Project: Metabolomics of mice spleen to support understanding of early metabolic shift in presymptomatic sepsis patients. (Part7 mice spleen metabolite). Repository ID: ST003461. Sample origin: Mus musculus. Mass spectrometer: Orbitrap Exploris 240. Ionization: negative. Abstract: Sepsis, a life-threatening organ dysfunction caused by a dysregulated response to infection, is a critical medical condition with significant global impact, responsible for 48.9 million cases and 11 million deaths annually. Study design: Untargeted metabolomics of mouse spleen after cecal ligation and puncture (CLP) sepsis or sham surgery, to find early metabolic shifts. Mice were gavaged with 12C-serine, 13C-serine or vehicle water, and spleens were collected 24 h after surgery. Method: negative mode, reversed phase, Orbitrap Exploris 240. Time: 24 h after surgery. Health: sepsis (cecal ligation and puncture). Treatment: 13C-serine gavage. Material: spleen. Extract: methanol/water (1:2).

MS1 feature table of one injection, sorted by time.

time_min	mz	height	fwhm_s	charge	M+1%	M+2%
1.01	100.914	6.5e4	3	-	-	-
1.01	535.647	6.3e4	3	-	-	-
1.01	102.989	6.0e4	3	-	-	-
1.02	136.872	2.5e5	3	-	-	-
1.02	134.875	2.0e5	3	-	-	-
1.02	180.862	1.1e5	3	-	-	-
1.02	144.904	9.9e4	3	-	-	-
1.02	138.869	8.1e4	3	-	-	-
1.02	566.625	6.7e4	3	-	-	-
1.02	317.886	6.5e4	3	-	-	-
1.02	102.911	6.0e4	3	-	-	-
1.03	178.865	8.2e4	3	-	-	-
1.03	152.978	7.5e4	3	-	-	-
1.05	625.187	3.5e5	3	-	-	-
1.07	178.880	3.0e5	3	-	-	-
1.07	121.913	1.7e5	3	-	-	-
1.08	232.130	3.7e5	3	1	14	-
1.08	342.984	3.4e5	3	-	-	-
1.08	216.928	2.8e5	2	-	-	-
1.08	248.918	2.5e5	2	-	-	-
1.08	327.010	2.0e5	3	-	-	-
1.08	196.894	1.0e5	4	-	-	-
1.08	426.839	8.7e4	2	-	-	-
1.08	146.946	8.2e4	3	-	-	-
1.09	176.936	3.2e5	3	-	-	-
1.09	202.120	2.6e5	3	-	-	-
1.09	194.947	2.1e5	3	-	-	-
1.09	394.955	1.2e5	3	-	-	-
1.09	378.981	6.8e4	3	-	-	-
1.10	258.039	4.9e5	3	-	-	-
1.10	291.121	4.4e5	3	-	-	-
1.10	289.033	3.6e5	3	-	-	-
1.10	132.946	3.1e5	3	-	-	-
1.10	273.038	1.9e5	3	-	-	-
1.10	356.999	1.9e5	3	-	-	-
1.10	239.017	1.5e5	3	-	-	-
1.11	229.012	4.9e5	3	-	-	-
1.11	179.056	4.0e5	3	-	-	-
1.11	181.966	3.9e5	2	-	-	-
1.11	203.799	3.6e5	2	-	-	-
1.11	105.039	2.0e5	3	-	-	-
1.11	244.963	1.9e5	3	-	-	-
1.11	171.006	1.8e5	3	-	-	-
1.11	203.087	1.4e5	4	-	-	-
1.11	168.991	1.3e5	4	-	-	-
1.11	107.045	1.1e5	3	-	-	-
1.12	88.040	5.2e5	3	-	-	-
1.12	129.019	4.7e5	4	-	-	-
1.12	163.847	4.2e5	3	-	-	-
1.12	193.035	3.9e5	5	1	16	-
1.12	161.850	3.8e5	3	-	-	-
1.12	113.036	3.6e5	3	-	-	-
1.12	79.957	3.1e5	3	-	-	-
1.12	209.834	2.9e5	3	-	-	-
1.12	87.009	2.9e5	4	-	-	-
1.12	125.873	2.9e5	3	-	-	-
1.12	115.004	2.6e5	3	-	-	-
1.12	127.870	1.8e5	3	-	-	-
1.12	114.020	1.8e5	3	-	-	-
1.12	201.071	1.4e5	4	-	-	-
1.12	215.869	9.5e4	5	-	-	-
1.12	138.860	7.9e4	6	-	-	-
1.12	259.816	6.6e4	3	-	-	-
1.14	260.125	4.2e5	4	-	-	-
1.14	271.827	3.9e5	2	-	-	-
1.14	432.088	3.5e5	2	-	-	-
1.14	273.157	3.2e5	3	-	-	-
1.14	273.824	2.8e5	2	-	-	-
1.14	209.030	2.2e5	4	-	-	-
1.14	125.007	2.1e5	2	-	-	-
1.14	269.938	2.1e5	3	-	-	-
1.14	178.815	2.0e5	3	-	-	-
1.14	257.819	1.9e5	3	-	-	-
1.14	251.018	1.8e5	3	-	-	-
1.14	223.932	1.2e5	3	-	-	-
1.14	99.009	9.8e4	5	-	-	-
1.14	85.029	7.9e4	3	-	-	-
1.15	246.146	3.2e5	4	-	-	-
1.15	111.009	2.7e5	5	-	-	-
1.15	142.944	2.4e5	7	-	-	-
1.15	242.115	2.3e5	3	-	-	-
1.15	96.960	1.9e5	6	-	-	-
1.15	272.958	1.6e5	3	-	-	-
1.15	310.941	1.1e5	3	-	-	-
1.15	176.942	6.7e4	8	-	-	-
1.16	175.942	5.0e5	5	-	-	-
1.16	233.930	4.6e5	5	1	8	-
1.16	189.940	3.9e5	7	-	-	-
1.16	186.934	3.9e5	5	-	-	-
1.16	141.936	3.8e5	5	-	-	-
1.16	181.029	2.4e5	3	-	-	-
1.16	343.093	2.2e5	3	-	-	-
1.16	129.936	2.2e5	8	-	-	-
1.16	221.926	1.6e5	4	-	-	-
1.16	366.109	1.6e5	2	-	-	-
1.16	300.049	1.5e5	8	-	-	-
1.16	168.981	1.4e5	2	-	-	-
1.16	133.014	1.4e5	8	-	-	-
1.16	267.072	1.3e5	3	-	-	-
1.16	158.931	1.2e5	3	-	-	-
